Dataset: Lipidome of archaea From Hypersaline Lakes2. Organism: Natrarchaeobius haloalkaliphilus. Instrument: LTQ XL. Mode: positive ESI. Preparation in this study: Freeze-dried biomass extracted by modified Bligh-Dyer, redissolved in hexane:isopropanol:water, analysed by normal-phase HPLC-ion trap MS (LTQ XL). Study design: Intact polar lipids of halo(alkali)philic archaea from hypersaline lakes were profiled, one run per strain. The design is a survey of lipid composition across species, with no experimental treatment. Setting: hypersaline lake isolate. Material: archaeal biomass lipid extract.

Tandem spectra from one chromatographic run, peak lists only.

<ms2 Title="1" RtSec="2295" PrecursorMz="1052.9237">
<mzs>265.2190 309.2119 353.3444 357.1897 573.4504 1015.6509 1033.6599 1035.0459 1035.7468 1036.6848</mzs>
<intensities>52 70 56 66 45 77 113 162 999 539</intensities>
</ms2>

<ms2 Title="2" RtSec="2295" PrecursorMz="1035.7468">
<mzs>265.2272 353.3354 357.3179 397.2729 661.5046 723.4944 811.6793 947.7598 991.8284 1016.9544</mzs>
<intensities>936 807 982 883 818 620 886 999 975 678</intensities>
</ms2>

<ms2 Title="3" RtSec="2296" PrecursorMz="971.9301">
<mzs>231.1488 249.0759 803.7493 939.7770 940.9112 953.7510 954.7293</mzs>
<intensities>30 174 37 410 107 999 275</intensities>
</ms2>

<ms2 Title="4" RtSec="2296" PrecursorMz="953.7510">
<mzs>216.9943 231.0021 249.1301 529.2818 585.3638 586.4984 599.4756 603.5252 655.6041 673.4855</mzs>
<intensities>65 196 999 393 384 69 551 146 216 137</intensities>
</ms2>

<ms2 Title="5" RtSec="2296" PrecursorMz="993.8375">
<mzs>271.1001 745.9096 746.9239 825.7835 826.8954 881.8690 961.9223 962.8610 975.9048 976.9299</mzs>
<intensities>847 624 356 999 492 474 967 507 496 386</intensities>
</ms2>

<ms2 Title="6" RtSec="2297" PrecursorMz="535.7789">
<mzs>385.9930 415.1112 517.1913 519.2469 525.2709 526.8539 527.5283 528.1398</mzs>
<intensities>23 74 37 22 49 999 387 123</intensities>
</ms2>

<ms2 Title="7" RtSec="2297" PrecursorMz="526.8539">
<mzs>133.1545 221.2506 251.7348 273.8499 319.8920 341.9636 357.2502 406.3863 414.8616 482.8695</mzs>
<intensities>144 282 165 167 118 375 171 835 999 133</intensities>
</ms2>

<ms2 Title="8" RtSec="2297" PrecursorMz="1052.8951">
<mzs>265.1878 309.1789 357.2636 485.3407 811.5848 1015.6401 1016.8036 1033.7328 1035.6562 1036.7205</mzs>
<intensities>58 48 63 40 41 88 44 108 999 470</intensities>
</ms2>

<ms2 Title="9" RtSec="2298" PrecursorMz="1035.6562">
<mzs>309.2829 353.3551 357.2858 529.1128 573.3414 767.4598 811.5772 947.5084 992.1166 1015.6465</mzs>
<intensities>638 999 875 567 626 521 647 679 604 814</intensities>
</ms2>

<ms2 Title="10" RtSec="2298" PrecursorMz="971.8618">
<mzs>231.0929 249.0652 803.8719 939.7747 940.8907 953.7146 954.7986</mzs>
<intensities>26 163 35 440 101 999 251</intensities>
</ms2>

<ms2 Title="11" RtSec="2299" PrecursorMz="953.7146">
<mzs>231.0552 249.0430 337.3527 529.3715 585.4776 599.4637 603.3943 655.6150 673.2626 723.4625</mzs>
<intensities>205 999 179 387 452 410 170 300 153 74</intensities>
</ms2>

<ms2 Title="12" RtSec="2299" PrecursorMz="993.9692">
<mzs>271.1483 745.9105 746.8837 825.8265 826.8691 881.8773 961.7754 962.8359 975.7897 976.8477</mzs>
<intensities>703 593 269 973 464 464 999 455 574 289</intensities>
</ms2>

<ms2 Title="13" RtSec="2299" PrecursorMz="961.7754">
<mzs>256.9691 258.1332 527.5298 528.5096 529.5018 593.5132 607.7156 681.3781 745.8391 747.0726</mzs>
<intensities>762 110 569 371 40 194 130 77 999 82</intensities>
</ms2>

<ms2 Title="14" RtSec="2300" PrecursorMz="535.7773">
<mzs>342.0909 406.4952 414.8259 517.1710 524.9171 525.9780 527.1216 528.0632</mzs>
<intensities>20 22 39 38 33 132 999 112</intensities>
</ms2>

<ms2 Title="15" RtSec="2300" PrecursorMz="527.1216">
<mzs>177.1566 221.2442 251.7704 273.8125 341.8946 363.8122 384.4750 406.2857 407.0158 414.8086</mzs>
<intensities>220 334 345 223 374 210 214 699 288 999</intensities>
</ms2>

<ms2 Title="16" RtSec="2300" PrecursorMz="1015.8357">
<mzs>260.9997 293.1065 847.8264 848.8648 881.8840 983.7437 984.8166 997.7520 998.8063 1015.8249</mzs>
<intensities>65 999 353 144 62 129 49 295 146 173</intensities>
</ms2>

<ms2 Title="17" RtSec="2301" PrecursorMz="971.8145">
<mzs>231.0006 249.1114 803.7941 939.7524 940.8112 953.7606 954.6832</mzs>
<intensities>26 150 29 437 100 999 227</intensities>
</ms2>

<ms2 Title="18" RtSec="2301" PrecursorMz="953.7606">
<mzs>217.0131 231.0806 249.1439 357.3160 529.2938 585.4311 599.3744 603.2601 655.5125 673.4270</mzs>
<intensities>57 227 999 60 344 452 476 152 252 147</intensities>
</ms2>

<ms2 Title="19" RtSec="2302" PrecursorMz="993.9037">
<mzs>271.0112 745.9883 825.8353 826.8931 881.9109 961.8026 962.8271 975.8266 976.8616 993.9072</mzs>
<intensities>297 174 336 157 151 318 174 182 124 999</intensities>
</ms2>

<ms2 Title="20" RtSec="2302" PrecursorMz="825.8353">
<mzs>458.4451 527.3715 530.9305 729.8471 746.0704 747.0073 747.7336 807.9558 823.9363</mzs>
<intensities>63 184 28 84 999 352 34 30 35</intensities>
</ms2>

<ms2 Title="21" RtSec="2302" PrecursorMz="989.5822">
<mzs>406.4724 734.3287 777.7047 851.8701 945.9537 971.3052 971.9387 973.8166 987.2011 988.0341</mzs>
<intensities>877 924 432 426 395 714 805 669 401 999</intensities>
</ms2>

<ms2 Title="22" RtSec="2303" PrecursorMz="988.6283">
<mzs>777.9999 850.5703 852.8713 922.1368 951.7454 968.9523 969.8975 970.7189 971.6580 986.7554</mzs>
<intensities>215 369 154 142 167 166 318 239 175 999</intensities>
</ms2>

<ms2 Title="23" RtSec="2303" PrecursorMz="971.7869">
<mzs>231.0742 249.1102 803.7215 939.7032 940.7424 953.6767 954.7542</mzs>
<intensities>24 154 28 453 97 999 216</intensities>
</ms2>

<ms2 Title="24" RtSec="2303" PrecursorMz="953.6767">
<mzs>231.1356 249.0469 389.4583 529.3638 585.3979 599.4164 603.4748 655.5457 673.5412 723.7431</mzs>
<intensities>193 999 72 512 564 374 167 282 157 76</intensities>
</ms2>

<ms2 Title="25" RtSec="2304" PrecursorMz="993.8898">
<mzs>271.0869 745.8613 746.7924 825.8817 826.8765 881.8630 961.8587 962.8823 975.8879 976.9249</mzs>
<intensities>847 558 388 958 502 435 999 559 502 370</intensities>
</ms2>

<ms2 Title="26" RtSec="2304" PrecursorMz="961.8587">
<mzs>238.9766 257.0750 457.4407 527.6920 528.4897 593.5724 664.6937 746.0280 746.9325 809.0682</mzs>
<intensities>257 999 346 587 168 281 146 748 520 113</intensities>
</ms2>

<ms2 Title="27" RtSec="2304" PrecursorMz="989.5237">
<mzs>777.8742 851.8935 921.7592 959.5274 970.5685 971.8231 972.5196 973.7624 986.8132 987.8459</mzs>
<intensities>295 357 457 476 433 416 301 999 719 592</intensities>
</ms2>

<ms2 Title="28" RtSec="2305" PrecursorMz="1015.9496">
<mzs>261.0042 292.9742 294.1120 847.8192 848.7957 881.8840 983.8419 984.8339 997.8628 998.9106</mzs>
<intensities>81 999 45 342 135 50 100 58 307 167</intensities>
</ms2>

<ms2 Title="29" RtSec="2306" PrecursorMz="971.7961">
<mzs>231.1483 249.0739 803.6837 939.8022 940.7710 953.7631 954.8027</mzs>
<intensities>20 155 28 469 87 999 175</intensities>
</ms2>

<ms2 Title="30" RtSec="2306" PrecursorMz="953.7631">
<mzs>217.0092 231.1728 249.1306 529.2967 585.5140 599.4700 603.3553 655.5333 673.4385 723.5378</mzs>
<intensities>84 90 999 502 560 368 93 262 112 53</intensities>
</ms2>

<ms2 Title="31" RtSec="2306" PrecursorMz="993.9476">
<mzs>271.0771 745.7839 746.8654 825.8821 826.8399 881.8718 961.9600 962.9370 975.9327 976.8834</mzs>
<intensities>867 525 308 886 477 444 999 438 538 323</intensities>
</ms2>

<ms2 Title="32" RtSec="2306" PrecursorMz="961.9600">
<mzs>256.9879 458.4861 527.6056 745.9962 746.9711 748.1148 807.7098 959.9766</mzs>
<intensities>847 235 477 999 448 107 80 138</intensities>
</ms2>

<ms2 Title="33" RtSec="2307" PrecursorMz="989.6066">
<mzs>406.4034 746.0438 777.7476 851.6863 922.0244 969.8996 971.0095 971.7866 973.7671 987.6575</mzs>
<intensities>405 373 465 424 465 350 457 450 999 840</intensities>
</ms2>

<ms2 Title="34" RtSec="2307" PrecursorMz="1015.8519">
<mzs>260.9967 293.0355 847.8339 848.8362 881.8882 882.9194 983.7608 984.8838 997.7469 998.8067</mzs>
<intensities>80 999 316 153 36 36 99 50 306 187</intensities>
</ms2>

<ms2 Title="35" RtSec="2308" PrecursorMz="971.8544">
<mzs>231.0494 249.0613 803.7147 939.7610 940.8497 953.7531 954.7912</mzs>
<intensities>24 165 29 415 108 999 233</intensities>
</ms2>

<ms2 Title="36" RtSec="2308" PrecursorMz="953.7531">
<mzs>231.0368 249.0355 435.4612 449.4267 529.2698 585.5318 599.5183 603.4211 655.5667 673.4808</mzs>
<intensities>195 999 72 101 410 426 467 146 207 107</intensities>
</ms2>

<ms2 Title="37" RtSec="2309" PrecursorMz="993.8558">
<mzs>271.1561 745.9679 825.8394 826.9344 881.9161 882.9485 961.7949 962.7961 975.7308 976.8521</mzs>
<intensities>717 583 865 518 416 308 999 503 527 354</intensities>
</ms2>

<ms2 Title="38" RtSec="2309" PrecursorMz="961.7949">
<mzs>257.0259 457.3143 527.4428 528.5695 593.5172 594.1867 663.8642 728.1393 745.9246 746.9409</mzs>
<intensities>999 321 241 108 103 101 179 159 864 278</intensities>
</ms2>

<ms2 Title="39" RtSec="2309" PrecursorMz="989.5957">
<mzs>719.2645 851.6793 921.7812 953.5339 969.7356 970.6602 971.9539 973.7063 978.4736 987.4903</mzs>
<intensities>532 390 533 630 595 403 946 999 490 972</intensities>
</ms2>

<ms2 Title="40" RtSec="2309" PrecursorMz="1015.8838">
<mzs>261.0391 292.9865 294.1407 847.8421 848.9251 881.8238 983.9101 984.9070 997.8038 998.8231</mzs>
<intensities>83 999 37 340 169 56 96 54 304 185</intensities>
</ms2>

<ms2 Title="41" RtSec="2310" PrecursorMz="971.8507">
<mzs>231.1095 249.0482 803.7191 939.7560 940.7485 953.7098 954.6683</mzs>
<intensities>24 150 28 432 111 999 240</intensities>
</ms2>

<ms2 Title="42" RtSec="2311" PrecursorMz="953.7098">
<mzs>231.1401 249.1162 337.3916 529.3929 585.4624 599.3929 603.4955 655.4305 673.5629 723.7147</mzs>
<intensities>170 999 274 442 593 459 194 261 132 101</intensities>
</ms2>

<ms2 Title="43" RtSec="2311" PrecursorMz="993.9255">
<mzs>270.9905 745.8806 746.9832 825.8380 826.7909 881.8541 961.8220 962.8213 975.9111 976.8627</mzs>
<intensities>920 610 354 980 572 482 999 605 598 385</intensities>
</ms2>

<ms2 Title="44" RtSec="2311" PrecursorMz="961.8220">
<mzs>256.9612 457.2772 458.3036 527.5521 593.5540 663.6480 727.9642 746.0162 747.1697 960.1333</mzs>
<intensities>999 417 87 156 94 92 180 744 347 90</intensities>
</ms2>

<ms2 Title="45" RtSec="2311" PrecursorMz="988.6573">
<mzs>745.8480 783.0746 850.3977 851.3395 969.0208 970.0995 970.8293 971.6633 972.4062 986.8668</mzs>
<intensities>123 101 100 95 127 105 127 303 153 999</intensities>
</ms2>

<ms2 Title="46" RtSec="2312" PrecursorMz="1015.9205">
<mzs>260.9682 293.0219 294.1065 847.8278 848.8489 881.8924 983.7895 984.8896 997.8277 998.9042</mzs>
<intensities>77 999 30 289 155 53 107 55 307 167</intensities>
</ms2>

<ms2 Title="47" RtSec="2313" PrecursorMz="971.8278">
<mzs>231.0635 249.0569 803.7101 939.6481 940.7391 953.6555 954.7386</mzs>
<intensities>27 182 30 450 116 999 266</intensities>
</ms2>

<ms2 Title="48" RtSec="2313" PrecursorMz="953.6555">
<mzs>217.0417 231.0997 249.0878 435.3132 529.4086 585.3609 599.3489 603.5283 655.5281 673.6122</mzs>
<intensities>83 175 999 58 408 355 392 102 245 80</intensities>
</ms2>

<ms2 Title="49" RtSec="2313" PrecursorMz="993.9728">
<mzs>271.0614 745.9033 746.9420 825.7695 826.8123 881.8520 961.8367 962.8066 975.8170 976.8083</mzs>
<intensities>861 601 315 999 594 517 968 633 635 351</intensities>
</ms2>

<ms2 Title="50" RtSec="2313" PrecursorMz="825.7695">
<mzs>457.6823 528.2101 545.5631 745.7664 746.8856 747.7662</mzs>
<intensities>96 27 28 999 562 111</intensities>
</ms2>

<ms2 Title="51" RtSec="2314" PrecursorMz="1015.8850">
<mzs>261.1138 292.9895 294.0055 847.8171 848.8185 881.8298 983.8398 984.7779 997.8897 998.8333</mzs>
<intensities>70 999 39 363 157 48 97 63 339 177</intensities>
</ms2>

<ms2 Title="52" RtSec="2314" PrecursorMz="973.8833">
<mzs>231.1208 249.0277 803.7901 939.7783 940.8311 941.7769 953.7623 954.7584 955.7680</mzs>
<intensities>40 220 31 434 237 98 999 590 174</intensities>
</ms2>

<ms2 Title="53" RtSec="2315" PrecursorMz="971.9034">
<mzs>231.0825 249.1642 803.7213 939.7149 940.7444 953.6722 954.7303</mzs>
<intensities>31 184 31 440 138 999 324</intensities>
</ms2>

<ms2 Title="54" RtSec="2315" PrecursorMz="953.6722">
<mzs>217.1177 231.1173 249.1181 337.3546 529.3145 585.4526 599.4111 603.4811 655.4648 673.4755</mzs>
<intensities>103 123 999 156 462 454 332 142 261 119</intensities>
</ms2>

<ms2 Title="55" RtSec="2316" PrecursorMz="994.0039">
<mzs>271.0197 745.8457 825.8306 826.8477 881.8481 882.8713 961.8225 962.8386 975.8400 976.9355</mzs>
<intensities>862 623 922 541 483 308 999 596 566 323</intensities>
</ms2>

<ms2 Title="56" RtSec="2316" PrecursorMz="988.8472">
<mzs>717.0998 850.5871 851.8972 889.8345 922.0790 953.6467 970.0125 970.7344 971.8846 986.7053</mzs>
<intensities>159 300 348 110 218 211 395 330 197 999</intensities>
</ms2>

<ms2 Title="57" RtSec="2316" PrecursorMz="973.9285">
<mzs>231.1286 249.0157 803.6659 939.8378 940.8069 941.8100 953.7429 954.7625 955.7390</mzs>
<intensities>36 224 27 463 253 83 999 618 199</intensities>
</ms2>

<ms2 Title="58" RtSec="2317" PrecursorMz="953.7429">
<mzs>230.9969 249.1347 337.3965 529.2397 585.4028 586.3585 599.4250 603.3613 655.5679 673.3697</mzs>
<intensities>189 999 209 418 408 105 493 173 353 107</intensities>
</ms2>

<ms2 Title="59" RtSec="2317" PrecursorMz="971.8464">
<mzs>231.1133 249.0629 803.8289 939.6895 940.8080 953.6999 954.6671</mzs>
<intensities>25 155 29 430 102 999 230</intensities>
</ms2>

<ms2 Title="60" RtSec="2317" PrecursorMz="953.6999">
<mzs>231.0352 249.0163 435.4321 529.4362 585.5203 599.5466 603.4244 655.5766 673.3602 723.7792</mzs>
<intensities>250 999 52 357 404 484 106 170 99 87</intensities>
</ms2>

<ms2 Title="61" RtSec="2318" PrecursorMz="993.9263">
<mzs>271.0783 745.8851 746.8322 825.8269 826.8411 881.8276 882.8293 961.8676 962.8945 975.8823</mzs>
<intensities>857 589 327 972 487 434 292 999 531 539</intensities>
</ms2>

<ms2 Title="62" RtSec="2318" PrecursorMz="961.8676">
<mzs>257.1260 457.4058 527.6296 528.5737 593.4421 727.9994 745.9642 746.9859 808.8184 959.7250</mzs>
<intensities>956 247 666 158 194 87 999 670 99 160</intensities>
</ms2>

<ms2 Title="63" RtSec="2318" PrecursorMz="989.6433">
<mzs>745.8715 923.4149 943.6060 949.7726 970.2060 970.9761 971.8325 973.0722 973.8940 987.7587</mzs>
<intensities>246 220 178 256 430 246 469 569 236 999</intensities>
</ms2>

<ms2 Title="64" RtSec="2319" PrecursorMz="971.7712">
<mzs>231.0685 249.1461 803.6270 939.7386 940.7342 953.6215 954.7888</mzs>
<intensities>27 135 28 432 26 999 79</intensities>
</ms2>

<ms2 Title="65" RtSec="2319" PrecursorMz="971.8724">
<mzs>231.1236 249.0627 803.7078 939.7789 940.8719 953.7850 954.8578</mzs>
<intensities>25 173 28 421 121 999 252</intensities>
</ms2>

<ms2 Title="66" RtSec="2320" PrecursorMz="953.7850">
<mzs>231.1370 249.0548 357.3592 529.3803 585.4687 599.3755 603.4268 655.5683 673.5875 723.6605</mzs>
<intensities>335 999 64 423 431 348 96 200 110 65</intensities>
</ms2>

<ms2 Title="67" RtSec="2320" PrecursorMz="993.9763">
<mzs>271.0964 745.9623 825.8181 826.8932 881.7896 882.8748 961.7915 962.8414 975.7797 976.8574</mzs>
<intensities>887 673 935 609 533 317 999 557 479 396</intensities>
</ms2>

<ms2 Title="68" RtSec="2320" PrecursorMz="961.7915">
<mzs>257.0215 457.4840 527.6550 528.6752 593.5553 663.5175 727.8087 745.8856 746.7759 807.8258</mzs>
<intensities>999 166 124 125 297 121 61 508 89 69</intensities>
</ms2>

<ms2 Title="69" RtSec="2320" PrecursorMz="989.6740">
<mzs>745.9404 897.6035 944.8647 952.1419 957.0823 970.3521 971.4778 973.0955 973.8677 987.9053</mzs>
<intensities>380 212 203 176 375 188 671 466 971 999</intensities>
</ms2>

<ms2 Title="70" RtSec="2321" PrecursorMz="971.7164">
<mzs>231.2022 249.1021 803.7764 939.6943 940.7869 953.7213 954.8191</mzs>
<intensities>26 149 34 457 38 999 100</intensities>
</ms2>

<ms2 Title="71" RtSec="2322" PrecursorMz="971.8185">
<mzs>231.0844 249.0181 803.7644 939.7512 940.7832 953.7554 954.6916</mzs>
<intensities>29 159 25 443 96 999 229</intensities>
</ms2>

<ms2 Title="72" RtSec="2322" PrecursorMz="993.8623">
<mzs>271.0779 745.8266 825.8139 826.8079 881.8448 961.9024 962.8658 975.8787 976.9404 993.8474</mzs>
<intensities>264 181 319 143 137 323 183 176 107 999</intensities>
</ms2>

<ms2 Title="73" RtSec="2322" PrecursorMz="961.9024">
<mzs>257.0450 457.5242 527.7075 607.5327 663.4836 664.3067 727.8202 745.9944 746.7264 747.8543</mzs>
<intensities>999 170 655 68 269 64 162 868 162 70</intensities>
</ms2>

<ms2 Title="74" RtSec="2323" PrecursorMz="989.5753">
<mzs>824.0743 921.9302 947.8383 955.6611 959.7398 971.8594 973.1340 973.8940 987.0989 987.8445</mzs>
<intensities>278 213 252 215 271 615 357 623 776 999</intensities>
</ms2>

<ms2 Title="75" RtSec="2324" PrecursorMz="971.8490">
<mzs>231.0353 249.0096 803.7061 939.7825 940.9041 953.7228 954.8025</mzs>
<intensities>27 152 28 443 91 999 237</intensities>
</ms2>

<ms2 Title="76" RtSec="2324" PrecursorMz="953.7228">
<mzs>231.0524 249.1639 337.4050 389.4810 529.4113 585.4161 599.4088 603.3621 655.5519 723.6923</mzs>
<intensities>94 999 199 85 342 437 458 104 148 90</intensities>
</ms2>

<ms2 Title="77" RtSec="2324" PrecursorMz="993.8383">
<mzs>271.0173 745.9118 746.8676 825.8930 826.9009 881.8857 961.7762 962.8710 975.7943 976.8223</mzs>
<intensities>855 543 336 999 478 448 956 512 569 272</intensities>
</ms2>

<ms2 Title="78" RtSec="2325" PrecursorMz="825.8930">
<mzs>457.5047 527.6159 546.6448 745.8148 746.7147 747.8214</mzs>
<intensities>68 26 24 999 386 90</intensities>
</ms2>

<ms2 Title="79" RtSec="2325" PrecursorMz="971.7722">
<mzs>231.1423 249.0081 803.6927 939.7631 953.7031</mzs>
<intensities>24 146 23 478 999</intensities>
</ms2>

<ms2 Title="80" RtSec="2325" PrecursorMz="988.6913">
<mzs>718.1219 858.7262 907.4103 946.8449 959.8994 969.7053 970.8019 971.6201 975.6724 986.7949</mzs>
<intensities>59 46 45 47 59 260 125 105 107 999</intensities>
</ms2>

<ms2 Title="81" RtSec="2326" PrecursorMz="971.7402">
<mzs>231.0297 249.0968 803.7540 939.8176 940.7625 953.7231 954.8401</mzs>
<intensities>23 149 25 412 56 999 170</intensities>
</ms2>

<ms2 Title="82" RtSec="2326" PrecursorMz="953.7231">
<mzs>231.0413 249.1574 337.3123 449.3710 529.2987 585.3582 599.3970 603.3399 655.5373 673.6287</mzs>
<intensities>160 999 249 50 418 398 470 120 181 59</intensities>
</ms2>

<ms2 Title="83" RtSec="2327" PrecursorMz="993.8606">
<mzs>271.0496 745.9059 746.8604 825.8895 826.8723 881.9202 961.8003 962.8260 975.8257 993.8689</mzs>
<intensities>290 204 120 333 185 159 334 182 180 999</intensities>
</ms2>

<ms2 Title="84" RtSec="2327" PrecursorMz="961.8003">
<mzs>239.1371 257.0210 457.3840 527.4272 528.6085 593.5980 594.6740 745.8934 746.9163 944.7727</mzs>
<intensities>47 999 180 374 97 52 43 863 414 51</intensities>
</ms2>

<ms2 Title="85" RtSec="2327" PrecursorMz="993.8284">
<mzs>271.0665 745.8857 746.9080 825.7668 826.8395 881.7978 961.8115 962.8499 975.8726 976.9631</mzs>
<intensities>721 467 154 992 270 620 999 267 448 192</intensities>
</ms2>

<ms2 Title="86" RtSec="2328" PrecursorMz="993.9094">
<mzs>271.0065 289.0152 457.3032 527.4727 745.8984 825.8353 881.9213 961.8662 975.7208 991.8495</mzs>
<intensities>479 85 60 108 515 999 545 961 507 54</intensities>
</ms2>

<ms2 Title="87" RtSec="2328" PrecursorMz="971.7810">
<mzs>231.0586 249.0886 803.7588 939.7696 940.7977 953.7632 954.7021</mzs>
<intensities>23 189 28 458 93 999 207</intensities>
</ms2>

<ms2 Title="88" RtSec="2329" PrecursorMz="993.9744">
<mzs>271.1402 745.8234 746.8671 825.8936 826.9044 882.0027 961.7939 962.8501 975.8149 976.8831</mzs>
<intensities>864 531 273 999 430 433 883 490 527 371</intensities>
</ms2>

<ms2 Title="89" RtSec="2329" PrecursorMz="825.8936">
<mzs>527.4792 528.5219 727.8366 745.9177 746.9139 747.7579 807.7287 809.9507</mzs>
<intensities>107 38 107 999 442 35 49 23</intensities>
</ms2>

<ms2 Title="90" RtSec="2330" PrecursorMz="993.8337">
<mzs>271.0242 745.8552 825.7759 826.8829 881.8018 961.9017 962.8569 975.8299 976.9136 993.8334</mzs>
<intensities>177 174 308 85 141 297 58 183 40 999</intensities>
</ms2>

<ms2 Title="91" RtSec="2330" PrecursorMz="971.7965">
<mzs>248.9932 803.8584 939.7170 953.6403 954.7705</mzs>
<intensities>124 42 431 999 34</intensities>
</ms2>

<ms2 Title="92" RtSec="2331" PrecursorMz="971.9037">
<mzs>231.1065 249.0696 803.7182 939.8343 940.8835 953.7853 954.7318</mzs>
<intensities>24 170 28 468 122 999 301</intensities>
</ms2>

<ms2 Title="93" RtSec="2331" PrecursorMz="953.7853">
<mzs>231.0386 249.1645 337.3225 529.3409 585.3430 586.5192 599.3568 603.4654 655.6465 673.4869</mzs>
<intensities>268 999 185 436 460 82 459 103 215 162</intensities>
</ms2>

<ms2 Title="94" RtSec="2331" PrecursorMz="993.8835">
<mzs>270.9820 745.9059 746.8231 825.8356 826.8921 881.8954 961.7781 962.8157 975.8691 993.8825</mzs>
<intensities>296 204 112 292 167 161 323 171 188 999</intensities>
</ms2>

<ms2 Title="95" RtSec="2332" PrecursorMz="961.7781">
<mzs>239.0301 257.0417 457.2887 527.5613 528.6706 663.4507 745.7601 746.8369 807.8004 959.9455</mzs>
<intensities>190 672 329 423 144 110 999 557 106 129</intensities>
</ms2>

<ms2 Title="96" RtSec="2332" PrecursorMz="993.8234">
<mzs>271.0388 745.9197 825.8846 826.9462 881.9392 882.9236 961.7698 962.9341 975.8606 993.8237</mzs>
<intensities>211 212 337 63 137 69 322 114 220 999</intensities>
</ms2>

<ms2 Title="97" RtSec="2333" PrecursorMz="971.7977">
<mzs>231.1072 249.0764 803.7830 939.7910 940.6169 953.7508 954.7315</mzs>
<intensities>23 156 34 452 32 999 58</intensities>
</ms2>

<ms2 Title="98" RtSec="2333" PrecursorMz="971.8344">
<mzs>231.1288 249.0689 803.7639 939.6526 940.7763 953.6802 954.6766</mzs>
<intensities>23 168 26 436 101 999 209</intensities>
</ms2>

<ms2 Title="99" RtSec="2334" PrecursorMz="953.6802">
<mzs>217.0546 231.1023 249.0872 435.3163 529.4267 585.3794 599.4924 603.3441 655.6082 673.4284</mzs>
<intensities>91 172 999 86 387 502 535 95 247 92</intensities>
</ms2>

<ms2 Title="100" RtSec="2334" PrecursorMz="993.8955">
<mzs>271.0800 745.9130 746.8709 825.8179 826.8711 881.9366 961.8084 962.8486 975.8163 993.8842</mzs>
<intensities>336 188 108 295 158 146 330 168 163 999</intensities>
</ms2>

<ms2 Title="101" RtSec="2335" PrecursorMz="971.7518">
<mzs>231.1654 249.0587 939.6592 940.8303 953.6844 954.7735</mzs>
<intensities>22 150 383 29 999 82</intensities>
</ms2>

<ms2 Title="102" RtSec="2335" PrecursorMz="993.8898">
<mzs>271.0604 289.1037 527.5767 745.8986 807.7269 825.8154 881.9185 961.9238 975.8752 991.9964</mzs>
<intensities>530 75 117 619 43 999 447 902 433 71</intensities>
</ms2>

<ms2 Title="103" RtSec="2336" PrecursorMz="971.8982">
<mzs>231.0543 249.1007 803.8013 939.7617 940.8382 953.7689 954.7233</mzs>
<intensities>32 178 24 449 127 999 305</intensities>
</ms2>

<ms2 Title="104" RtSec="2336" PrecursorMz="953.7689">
<mzs>217.0808 231.1089 249.0728 529.4183 585.4575 599.5201 603.4755 655.5884 673.4882 723.7451</mzs>
<intensities>85 323 999 619 532 455 167 375 97 129</intensities>
</ms2>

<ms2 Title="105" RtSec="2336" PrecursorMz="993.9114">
<mzs>271.0493 745.7916 825.8841 826.8420 881.8943 882.8228 961.8720 962.8749 975.9453 976.8994</mzs>
<intensities>823 610 859 520 500 300 999 477 566 304</intensities>
</ms2>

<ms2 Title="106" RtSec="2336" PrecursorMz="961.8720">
<mzs>239.0587 256.9387 457.4424 527.4544 608.5435 746.0120 746.8496 807.7578 810.1492 959.7646</mzs>
<intensities>66 567 190 595 92 999 158 234 121 179</intensities>
</ms2>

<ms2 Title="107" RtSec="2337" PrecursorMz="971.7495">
<mzs>231.1324 249.1162 803.8503 939.6942 953.2165 953.8303</mzs>
<intensities>39 162 25 489 100 999</intensities>
</ms2>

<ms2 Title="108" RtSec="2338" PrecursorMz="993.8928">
<mzs>271.0129 527.5848 745.9356 825.8523 826.9350 881.9236 961.7730 962.9354 975.8291 976.8054</mzs>
<intensities>604 156 471 861 204 425 999 310 523 192</intensities>
</ms2>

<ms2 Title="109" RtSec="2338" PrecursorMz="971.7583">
<mzs>231.1579 249.0254 803.6685 939.7188 940.8692 953.6904 954.7053</mzs>
<intensities>27 140 29 421 61 999 158</intensities>
</ms2>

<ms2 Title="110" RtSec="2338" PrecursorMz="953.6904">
<mzs>231.0318 249.0868 389.6702 407.4881 529.3428 585.4534 599.5123 603.2449 655.6138 673.4116</mzs>
<intensities>150 999 84 229 439 591 416 109 158 118</intensities>
</ms2>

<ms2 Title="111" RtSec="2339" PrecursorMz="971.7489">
<mzs>231.0594 249.1199 803.6838 939.6748 940.8392 953.6897 954.7881</mzs>
<intensities>21 180 30 487 37 999 103</intensities>
</ms2>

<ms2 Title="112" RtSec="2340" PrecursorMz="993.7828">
<mzs>271.1265 527.5870 745.8765 746.7393 825.9307 826.8742 881.9475 961.8461 962.8725 975.8928</mzs>
<intensities>582 121 376 138 969 151 418 999 279 490</intensities>
</ms2>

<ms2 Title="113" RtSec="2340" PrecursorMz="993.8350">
<mzs>271.0919 745.8994 746.9965 825.8308 826.8853 881.8412 882.9399 961.7527 962.8289 975.8574</mzs>
<intensities>826 605 331 983 590 454 320 999 591 546</intensities>
</ms2>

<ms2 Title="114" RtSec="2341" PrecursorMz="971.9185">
<mzs>231.1502 249.1323 803.6796 939.6958 940.8467 953.6832 954.7698</mzs>
<intensities>29 184 27 423 130 999 303</intensities>
</ms2>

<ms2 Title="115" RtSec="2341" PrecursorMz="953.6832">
<mzs>231.1021 249.0864 407.4781 435.4186 529.3726 585.4594 599.4562 603.4881 655.4938 673.5472</mzs>
<intensities>144 999 247 60 499 366 367 178 189 94</intensities>
</ms2>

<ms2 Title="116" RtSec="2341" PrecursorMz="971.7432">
<mzs>249.1205 939.7651 940.8304 953.7873</mzs>
<intensities>123 442 25 999</intensities>
</ms2>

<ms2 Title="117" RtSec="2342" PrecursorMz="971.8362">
<mzs>249.0431 803.6873 939.8546 953.7404</mzs>
<intensities>110 30 326 999</intensities>
</ms2>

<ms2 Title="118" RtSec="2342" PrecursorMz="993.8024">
<mzs>271.0384 527.5213 745.8341 825.8059 826.8658 881.8135 961.8798 962.9080 975.8791 976.9918</mzs>
<intensities>664 171 523 975 236 462 999 261 608 149</intensities>
</ms2>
